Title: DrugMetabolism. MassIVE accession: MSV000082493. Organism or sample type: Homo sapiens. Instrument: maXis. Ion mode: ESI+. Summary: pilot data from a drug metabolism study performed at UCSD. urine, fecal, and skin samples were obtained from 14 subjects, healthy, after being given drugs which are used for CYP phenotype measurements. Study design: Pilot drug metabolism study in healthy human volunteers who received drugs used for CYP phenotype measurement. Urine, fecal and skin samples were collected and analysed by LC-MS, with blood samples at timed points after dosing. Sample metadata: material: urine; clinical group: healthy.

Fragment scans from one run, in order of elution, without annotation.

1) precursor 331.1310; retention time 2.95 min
<peaks>
331.130 (100%)
149.058 (8%)
283.121 (5%)
316.104 (4%)
329.110 (4%)
298.151 (3%)
258.133 (3%)
315.108 (3%)
271.078 (2%)
127.107 (2%)
301.079 (2%)
120.076 (2%)
217.125 (2%)
297.142 (2%)
200.106 (2%)
295.206 (2%)
284.199 (2%)
300.123 (2%)
150.082 (2%)
213.127 (2%)
217.095 (2%)
236.138 (2%)
</peaks>

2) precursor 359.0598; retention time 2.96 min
<peaks>
359.060 (100%)
297.060 (9%)
315.073 (5%)
298.065 (5%)
273.053 (4%)
123.021 (4%)
163.073 (3%)
185.099 (2%)
274.050 (2%)
249.063 (2%)
121.101 (2%)
306.144 (2%)
317.067 (2%)
202.032 (1%)
299.837 (1%)
296.986 (1%)
204.978 (1%)
97.060 (1%)
165.085 (1%)
275.061 (1%)
238.032 (1%)
242.123 (1%)
</peaks>

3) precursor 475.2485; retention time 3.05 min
<peaks>
475.248 (100%)
253.141 (12%)
425.152 (10%)
85.025 (9%)
456.873 (7%)
93.066 (7%)
256.154 (7%)
282.914 (6%)
130.084 (6%)
174.078 (6%)
204.108 (6%)
298.195 (6%)
132.007 (6%)
363.044 (6%)
316.142 (5%)
333.156 (5%)
352.057 (5%)
392.085 (5%)
159.078 (5%)
211.056 (5%)
254.149 (5%)
256.909 (5%)
</peaks>

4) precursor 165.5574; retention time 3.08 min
<peaks>
84.954 (100%)
125.053 (44%)
163.007 (34%)
140.034 (27%)
</peaks>

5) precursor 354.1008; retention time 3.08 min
<peaks>
274.144 (100%)
354.102 (88%)
189.052 (27%)
161.058 (12%)
275.143 (10%)
112.069 (8%)
273.133 (8%)
188.037 (8%)
152.105 (7%)
269.016 (7%)
137.074 (6%)
331.121 (5%)
274.993 (4%)
322.146 (4%)
170.069 (4%)
199.985 (4%)
276.137 (4%)
107.968 (4%)
234.081 (3%)
284.992 (3%)
287.119 (3%)
151.085 (3%)
</peaks>

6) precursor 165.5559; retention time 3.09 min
<peaks>
125.973 (100%)
84.955 (94%)
148.069 (91%)
147.071 (74%)
132.012 (63%)
119.079 (49%)
102.963 (46%)
123.042 (46%)
</peaks>

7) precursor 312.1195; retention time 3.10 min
<peaks>
312.119 (100%)
310.200 (98%)
85.024 (27%)
251.124 (23%)
149.056 (14%)
123.116 (10%)
277.148 (8%)
122.100 (8%)
157.047 (7%)
131.081 (7%)
253.139 (5%)
253.161 (5%)
197.128 (5%)
220.098 (5%)
284.108 (5%)
93.065 (4%)
160.027 (4%)
279.707 (4%)
230.078 (4%)
151.110 (4%)
150.096 (4%)
149.000 (4%)
</peaks>

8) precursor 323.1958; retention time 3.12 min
<peaks>
323.194 (100%)
287.222 (17%)
321.129 (11%)
213.126 (11%)
216.864 (8%)
262.023 (8%)
203.039 (7%)
284.064 (7%)
147.080 (6%)
103.054 (6%)
152.105 (6%)
155.051 (6%)
132.983 (5%)
198.106 (5%)
199.113 (5%)
232.999 (5%)
126.968 (5%)
261.045 (5%)
185.092 (4%)
277.039 (4%)
</peaks>

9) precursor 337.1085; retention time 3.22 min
<peaks>
337.106 (100%)
278.157 (1%)
140.997 (1%)
214.969 (1%)
217.007 (1%)
234.862 (1%)
227.998 (1%)
251.174 (1%)
283.194 (1%)
277.147 (1%)
335.179 (1%)
277.093 (1%)
201.047 (1%)
236.056 (1%)
317.206 (1%)
123.045 (1%)
268.907 (1%)
319.212 (1%)
123.078 (1%)
283.017 (1%)
144.097 (1%)
157.043 (1%)
</peaks>

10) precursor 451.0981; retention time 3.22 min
<peaks>
275.067 (100%)
276.072 (35%)
185.094 (14%)
210.132 (11%)
217.136 (10%)
239.014 (10%)
277.032 (10%)
309.721 (9%)
424.078 (9%)
405.165 (9%)
329.068 (8%)
411.910 (8%)
122.098 (8%)
301.004 (8%)
279.126 (7%)
253.196 (7%)
337.101 (7%)
348.141 (7%)
361.010 (7%)
391.154 (7%)
407.065 (7%)
451.100 (7%)
</peaks>

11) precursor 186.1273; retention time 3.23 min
<peaks>
163.113 (100%)
145.103 (37%)
186.128 (24%)
127.093 (18%)
170.070 (10%)
75.019 (9%)
123.081 (8%)
89.040 (7%)
165.114 (7%)
164.118 (7%)
169.063 (7%)
102.966 (6%)
181.121 (6%)
163.002 (6%)
93.032 (6%)
143.088 (5%)
134.974 (5%)
142.998 (5%)
163.939 (5%)
165.001 (4%)
</peaks>

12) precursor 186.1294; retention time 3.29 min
<peaks>
163.113 (100%)
127.092 (28%)
182.125 (14%)
144.990 (13%)
181.126 (13%)
186.128 (13%)
145.101 (10%)
164.060 (10%)
164.114 (8%)
146.055 (8%)
75.023 (8%)
97.042 (8%)
79.015 (7%)
163.940 (7%)
183.128 (7%)
162.007 (7%)
180.014 (7%)
169.017 (6%)
107.047 (6%)
</peaks>
